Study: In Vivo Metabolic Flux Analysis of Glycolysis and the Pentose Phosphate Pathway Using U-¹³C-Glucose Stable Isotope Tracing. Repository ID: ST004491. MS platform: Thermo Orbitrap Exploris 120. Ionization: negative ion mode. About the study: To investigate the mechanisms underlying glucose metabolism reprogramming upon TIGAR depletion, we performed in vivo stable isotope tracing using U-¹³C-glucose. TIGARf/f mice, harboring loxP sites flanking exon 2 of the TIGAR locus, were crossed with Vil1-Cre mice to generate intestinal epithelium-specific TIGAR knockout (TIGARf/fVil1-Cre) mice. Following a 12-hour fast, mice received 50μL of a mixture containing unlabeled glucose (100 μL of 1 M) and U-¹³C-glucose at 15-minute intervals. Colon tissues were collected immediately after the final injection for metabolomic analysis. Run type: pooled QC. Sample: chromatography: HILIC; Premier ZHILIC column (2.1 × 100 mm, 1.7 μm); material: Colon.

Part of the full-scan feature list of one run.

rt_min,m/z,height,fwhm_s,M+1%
3.25,322.114,2.8e6,4,14
3.27,337.044,3.8e6,4,11
3.27,166.836,2.4e6,2,-
3.28,80.965,2.5e6,2,-
3.28,89.024,2.4e6,4,-
3.33,136.892,4.1e6,4,-
3.34,92.928,2.7e6,2,-
3.34,276.932,3.2e6,8,-
3.37,164.839,4.3e7,1,0
3.37,162.842,3.2e7,2,0
3.37,163.840,2.4e7,4,1
3.37,168.832,5.2e6,2,-
3.37,92.928,4.5e6,2,-
3.37,275.054,4.2e6,10,9
3.37,194.906,4.2e6,2,-
3.37,94.925,3.3e6,2,-
3.37,232.925,2.4e6,3,-
3.37,134.895,1.8e7,4,0
3.37,89.024,2.9e6,7,-
3.37,239.077,2.4e6,6,8
3.37,135.895,2.1e6,4,6
3.38,226.996,3.6e6,3,7
3.44,89.024,2.9e6,2,-
3.44,141.017,2.2e6,2,-
3.48,646.876,2.0e7,3,15
3.48,254.968,2.0e7,4,6
3.48,548.899,1.8e7,4,15
3.48,842.830,6.4e6,3,22
3.49,156.991,9.6e7,4,4
3.49,352.945,5.1e7,4,9
3.49,450.922,3.3e7,4,11
3.49,744.853,1.1e7,3,18
3.49,940.806,3.1e6,3,26
3.52,157.994,2.0e6,3,-
3.54,141.017,2.5e6,2,5
3.56,141.017,2.5e6,14,-
3.79,124.007,3.3e7,1,-
3.79,286.978,3.4e6,2,5
3.80,167.021,4.6e7,2,6
3.80,126.003,2.6e6,2,-
3.81,266.946,3.3e6,2,-
3.81,125.011,2.1e6,1,-
3.81,292.036,3.6e6,2,7
3.82,179.056,1.2e7,7,-
3.82,145.014,2.2e6,1,-
3.83,79.957,8.8e6,1,-
3.83,270.065,3.6e6,3,10
3.83,749.081,2.6e6,3,21
3.83,624.066,2.0e6,3,18
3.83,249.022,1.1e7,3,5
3.83,499.051,6.6e6,3,8
3.83,125.011,6.2e6,2,-
3.83,374.037,3.2e6,3,9
3.84,124.007,3.4e8,2,0
3.84,125.007,2.6e6,4,-
3.86,179.056,1.5e7,2,7
3.86,145.014,3.2e6,4,7
3.86,88.040,3.4e7,1,4
3.87,271.004,6.2e7,1,4
3.87,141.017,3.5e7,1,5
3.87,235.037,1.4e7,1,-
3.87,277.059,1.4e7,1,8
3.87,170.043,1.3e7,1,5
3.87,199.070,8.9e6,1,-
3.87,130.062,8.4e6,1,-
3.87,241.092,7.2e6,1,-
3.87,212.065,5.4e6,1,-
3.87,283.114,3.4e6,1,-
3.88,223.020,2.1e7,1,-
3.88,206.010,8.6e6,1,-
3.88,334.050,8.2e6,1,8
3.88,252.047,3.7e6,1,-
3.88,288.014,2.2e6,2,-
3.88,88.040,3.3e7,2,-
3.88,416.053,9.2e6,1,14
3.88,580.059,8.2e6,1,17
3.88,498.056,7.7e6,1,14
3.88,662.062,7.1e6,1,28
3.88,744.065,5.6e6,2,-
3.88,452.020,4.9e6,1,10
3.88,370.016,4.2e6,2,8
3.88,616.026,3.9e6,2,16
3.88,534.023,3.8e6,1,-
3.88,622.080,3.4e6,1,23
3.88,698.029,3.1e6,2,23
3.88,826.068,3.0e6,2,-
3.88,704.084,2.8e6,2,-
3.88,458.074,2.8e6,1,14
3.88,540.078,2.7e6,1,15
3.88,780.032,2.5e6,2,23
3.88,376.071,2.2e6,1,-
3.88,786.087,2.1e6,1,-
3.89,70.338,4.2e6,1,-
3.90,223.020,8.8e7,1,6
3.90,124.007,1.3e7,2,-
3.90,79.449,5.0e6,1,-
3.90,142.020,1.3e7,3,19
3.91,633.035,1.2e8,4,19
3.91,715.038,1.0e8,4,20
3.91,797.041,4.3e7,4,23
3.91,879.044,2.4e7,4,23
3.91,961.047,1.5e7,4,29
3.91,70.338,6.1e6,2,-
3.91,1043.050,5.1e6,4,27
3.91,88.561,2.1e6,4,-
3.91,141.017,3.1e8,2,4
3.91,305.023,2.1e8,4,9
3.91,387.026,1.9e8,4,12
3.91,551.032,1.6e8,4,15
3.91,469.029,1.3e8,4,16
3.91,224.023,7.0e6,3,19
3.91,1002.049,2.1e6,4,45
3.92,202.079,9.1e6,4,16
3.92,203.087,6.2e6,4,-
3.92,201.071,3.2e6,3,21
3.94,528.066,3.1e6,5,19
3.94,141.017,2.8e8,3,-
3.95,118.051,1.3e7,2,6
3.95,200.054,8.9e6,5,10
3.95,124.007,3.5e6,3,-
3.95,692.072,2.5e6,5,-
3.95,903.006,2.0e6,7,29
3.96,446.063,3.5e6,5,-
3.96,610.069,3.1e6,5,-
3.97,364.060,2.5e6,5,-
3.97,821.003,2.0e6,7,-
3.97,259.091,3.8e6,4,10
4.01,181.029,3.1e6,1,7
4.01,108.012,4.5e6,1,-
4.02,124.007,2.2e6,6,-
4.02,141.017,3.1e7,3,-
4.02,249.053,2.6e6,2,7
4.02,190.016,2.0e6,3,-
4.03,108.012,6.8e6,1,3
4.09,141.017,9.6e6,7,-
4.11,135.030,3.8e6,6,-
4.12,116.929,2.0e6,4,-
4.15,135.030,3.3e6,1,-
4.19,135.030,7.1e6,2,-
4.20,321.083,2.2e7,2,13
4.21,135.030,7.5e6,2,-
4.26,135.030,6.9e6,3,5
4.26,179.056,5.6e6,7,7
4.27,115.004,1.3e7,2,-
4.27,71.014,3.3e6,1,-
4.27,74.025,6.7e6,2,-
4.27,142.999,2.7e6,6,5
4.29,71.014,7.0e6,1,-
4.29,87.009,5.9e6,2,-
4.30,195.051,2.3e6,2,-
4.30,116.007,2.9e6,2,-
4.30,113.024,2.4e6,2,7
4.31,245.043,2.0e7,2,7
4.31,127.051,3.3e6,4,8
4.31,175.025,3.9e8,3,7
4.31,115.004,8.2e7,4,4
4.31,71.014,1.3e7,3,3
4.31,87.009,1.3e7,2,3
4.31,359.043,3.2e6,3,12
4.31,202.079,2.7e6,4,15
4.31,85.029,2.0e6,3,7
4.32,373.039,8.5e6,3,14
4.32,571.053,3.4e6,2,21
4.33,113.024,3.0e6,2,-
4.35,115.004,2.4e7,2,-
4.37,313.113,3.6e6,3,12
4.37,141.017,2.3e6,3,-
4.38,145.062,1.4e7,9,6
4.38,471.183,4.0e6,2,21
4.38,402.165,2.1e6,4,15
4.38,325.114,4.9e6,3,14
4.39,127.051,2.9e6,4,-
4.39,243.083,9.1e6,1,-
4.39,135.030,5.3e6,2,-
4.40,179.056,5.8e6,5,-
4.41,242.080,1.4e8,3,-
4.41,316.117,4.4e7,3,11
4.41,573.219,7.6e6,3,20
4.41,830.322,6.3e6,3,32
4.42,195.051,7.1e6,5,7
4.42,131.046,2.8e6,2,-
4.44,113.036,2.4e6,4,-
4.44,141.017,2.1e6,8,6
4.44,131.046,5.5e6,4,-
4.46,104.035,9.9e6,2,-
4.46,258.071,4.0e6,3,8
4.46,74.025,3.9e6,2,-
4.46,231.060,3.9e6,3,-
4.51,104.035,7.4e6,1,-
4.52,87.009,5.9e6,1,-
4.52,74.025,4.8e6,3,-
4.52,135.030,3.8e6,2,-
4.53,145.062,2.5e6,1,-
4.54,135.030,4.0e6,3,-
4.54,175.025,2.6e6,3,-
4.54,170.046,2.0e6,2,-
4.54,104.035,1.9e7,2,3
4.54,215.033,1.1e7,2,-
4.54,131.046,6.4e6,3,6
4.54,74.025,5.9e6,1,3
4.54,129.019,5.4e6,2,-
4.54,101.024,2.9e6,2,-
4.54,124.007,2.0e6,2,-
4.55,308.099,4.6e7,2,13
4.55,161.046,2.7e7,2,6
4.55,180.059,1.6e7,2,19
4.55,170.046,2.9e6,2,12
4.55,99.009,2.8e6,2,-
4.55,117.019,2.5e6,3,-
4.55,179.056,2.4e8,2,6
4.55,239.077,2.8e7,2,9
4.55,165.040,4.8e6,5,-
4.55,290.088,3.8e6,2,14
4.55,113.036,3.1e6,2,5
4.55,85.029,2.5e6,2,6
4.55,141.017,2.2e6,1,7
4.55,119.035,2.1e6,1,6
4.56,129.019,6.6e6,2,7
4.56,217.030,4.0e6,3,8
4.56,145.062,3.4e6,2,6
4.56,101.024,3.2e6,3,5
4.56,202.079,2.9e6,3,20
4.56,177.041,2.1e6,1,9
4.56,89.024,2.0e6,1,-
4.56,87.009,2.0e7,3,4
4.56,274.177,1.2e7,2,14
4.57,214.049,1.0e7,2,5
4.57,147.030,7.6e6,4,6
4.57,99.009,2.8e6,1,6
4.57,191.020,2.4e6,1,8
4.57,195.051,2.7e6,2,-
4.57,141.017,2.1e6,4,-
4.59,191.020,2.6e6,4,-
4.67,87.009,2.0e6,3,-
4.67,239.077,2.4e6,2,9
4.78,572.080,1.5e7,2,17
4.78,594.062,3.2e6,3,19
4.78,116.929,2.6e6,5,-
4.79,194.906,2.2e6,8,-
4.81,116.929,2.5e6,3,-
4.83,214.049,3.3e7,1,-
4.84,195.051,3.1e6,3,-
4.85,451.086,8.3e6,3,10
4.85,215.052,5.6e6,3,22
4.85,140.012,3.0e6,2,-
4.85,467.060,2.6e6,3,13
4.86,214.049,1.0e8,3,0
4.86,195.051,3.3e6,1,7
4.86,185.057,2.7e6,2,8
4.86,429.104,2.3e6,2,11
4.86,313.974,7.8e6,3,3
4.86,140.012,2.6e6,2,-
4.87,195.051,3.1e6,6,7
4.90,288.120,3.5e6,3,12
4.92,116.929,2.6e6,5,-
4.92,324.094,2.2e6,3,13
5.01,116.929,2.6e6,2,-
5.01,194.906,2.7e6,9,-
5.03,328.058,3.6e6,3,9
5.03,406.002,6.6e6,5,13
5.03,635.142,5.6e6,2,22
5.03,325.991,4.1e6,5,6
5.04,664.117,8.8e6,3,24
5.04,307.074,2.2e6,3,-
5.05,306.077,2.4e8,3,11
5.05,288.066,6.2e6,3,16
5.05,254.078,3.9e6,3,11
5.05,267.072,3.4e6,4,9
5.05,272.089,1.3e7,3,12
5.05,202.079,2.6e6,4,16
5.06,191.020,2.2e6,3,-
5.06,653.139,3.6e7,3,23
5.07,346.056,5.8e7,3,11
5.07,614.135,2.2e6,3,21
5.08,693.119,1.1e7,2,21
5.08,445.981,6.5e6,3,14
5.08,675.121,2.4e6,4,25
5.08,318.077,3.5e6,3,11
5.10,194.906,2.3e6,3,-
5.11,210.910,2.0e6,1,-
5.11,403.556,3.0e6,3,27
5.11,110.985,2.1e6,1,-
5.12,78.959,1.4e7,1,-
5.12,808.118,2.5e6,3,28
5.13,110.985,1.3e7,2,1
5.13,78.959,2.3e7,1,-
5.14,540.054,3.0e7,3,16
5.14,78.959,2.5e7,1,-
5.14,774.094,1.2e7,3,26
5.14,264.934,6.2e6,3,3
5.14,178.884,3.3e6,2,-
5.14,196.895,1.3e7,3,-
5.14,662.102,1.2e7,3,23
5.14,282.945,3.8e6,3,-
5.15,110.985,1.3e7,2,-
5.15,210.911,4.9e6,3,2
5.15,195.051,2.2e6,5,-
5.16,188.963,2.1e6,2,-
5.16,128.035,4.8e7,1,6
5.17,146.046,1.8e8,2,5
5.17,102.056,3.2e7,2,5
5.17,580.122,3.1e6,2,24
5.17,100.934,2.2e6,1,-
5.17,315.081,2.1e6,2,17
5.17,183.971,3.8e6,2,-
5.18,442.073,2.3e6,2,-
5.18,88.040,2.8e6,1,-
5.18,936.147,2.6e6,3,36
5.18,273.038,6.5e8,3,8
5.18,202.079,4.8e6,3,19
5.19,547.083,6.8e7,2,15
5.19,569.065,5.2e6,2,23
5.19,203.087,3.1e6,3,-
5.19,585.039,2.4e6,2,14
5.19,843.111,3.5e6,2,23
5.20,372.963,4.8e7,2,10
5.20,370.969,2.3e6,2,-
5.20,191.020,3.0e6,4,8
5.21,132.030,3.0e7,2,5
5.21,428.057,2.1e6,2,-
5.22,88.040,1.2e7,2,4
5.22,132.030,4.6e7,1,5
5.22,261.073,3.2e6,2,11
5.22,191.020,3.2e6,5,-
5.22,115.004,3.8e6,4,5
5.23,100.934,2.1e6,3,-
5.24,287.050,3.7e6,4,9
5.26,194.906,4.4e6,6,-
5.26,132.030,2.9e7,2,5
5.27,224.023,7.3e6,2,7
5.27,124.007,4.2e6,2,2
5.27,188.056,3.7e6,1,9
5.29,323.029,2.9e7,2,10
5.29,422.954,5.6e6,2,16
5.29,647.064,2.5e6,2,21
5.29,191.020,2.1e6,2,-
5.30,188.056,7.5e6,2,9
5.31,259.013,2.1e6,2,7
5.32,116.929,2.5e6,7,-
5.33,174.041,5.0e7,3,7
5.33,273.966,3.9e6,3,6
5.33,156.030,2.2e6,2,6
5.33,115.004,2.1e6,4,-
5.33,130.051,5.8e6,2,6
5.33,88.040,5.4e6,2,-
5.34,114.020,5.6e6,3,5
5.35,116.929,2.6e6,1,-
5.36,194.906,3.9e6,4,-
5.37,101.024,2.0e6,1,12
5.38,145.014,3.2e6,1,-
5.39,101.024,7.7e6,2,4
5.39,145.014,4.1e6,1,6
5.40,191.020,3.1e6,2,-
5.41,229.012,3.6e6,1,-
5.41,171.006,4.2e7,2,4
5.41,270.932,3.4e7,2,2
5.41,343.020,2.0e7,2,6
5.41,196.895,5.8e6,4,-
5.41,366.966,4.6e6,2,7
5.41,348.909,3.7e6,2,14
5.41,271.932,3.5e6,2,24
5.41,78.959,9.5e6,2,-
5.41,558.064,8.2e6,2,17
5.41,401.025,2.5e6,2,10
5.42,117.019,2.0e7,1,-
5.42,229.012,4.5e6,2,5
5.43,73.030,1.5e7,2,3
5.43,341.004,4.2e6,3,7
5.43,606.074,2.2e8,2,20
5.43,117.019,2.9e7,2,5
5.43,99.009,2.8e6,2,3
5.44,705.999,2.6e6,2,31
5.44,628.056,2.5e6,3,21
5.45,180.900,2.0e6,2,-
5.45,347.040,2.2e7,3,11
5.45,168.991,1.2e7,2,4
5.45,152.002,3.8e6,1,4
5.45,124.007,3.7e6,1,-
5.45,195.992,2.9e6,2,4
5.45,380.945,2.2e6,2,3
5.45,268.916,1.3e7,3,2
5.45,96.970,9.1e6,3,-
5.45,338.989,6.5e6,2,8
5.45,517.038,3.8e6,2,14
5.45,695.087,3.0e6,2,24
5.45,382.550,2.8e6,3,26
5.46,766.108,2.4e6,3,25
5.46,191.020,3.1e6,2,-
5.47,470.047,2.3e6,2,12
5.47,300.049,5.5e6,2,8
5.47,399.974,2.1e6,2,8
5.48,194.906,4.2e6,5,-
5.50,147.030,7.1e6,4,6
5.50,129.019,5.4e6,2,5
5.52,129.019,5.3e6,2,-
5.53,135.030,1.3e7,3,-
5.53,116.929,2.7e6,5,-
5.54,328.937,3.2e6,2,10
5.54,229.012,2.5e6,5,-
5.55,333.059,2.6e7,2,10
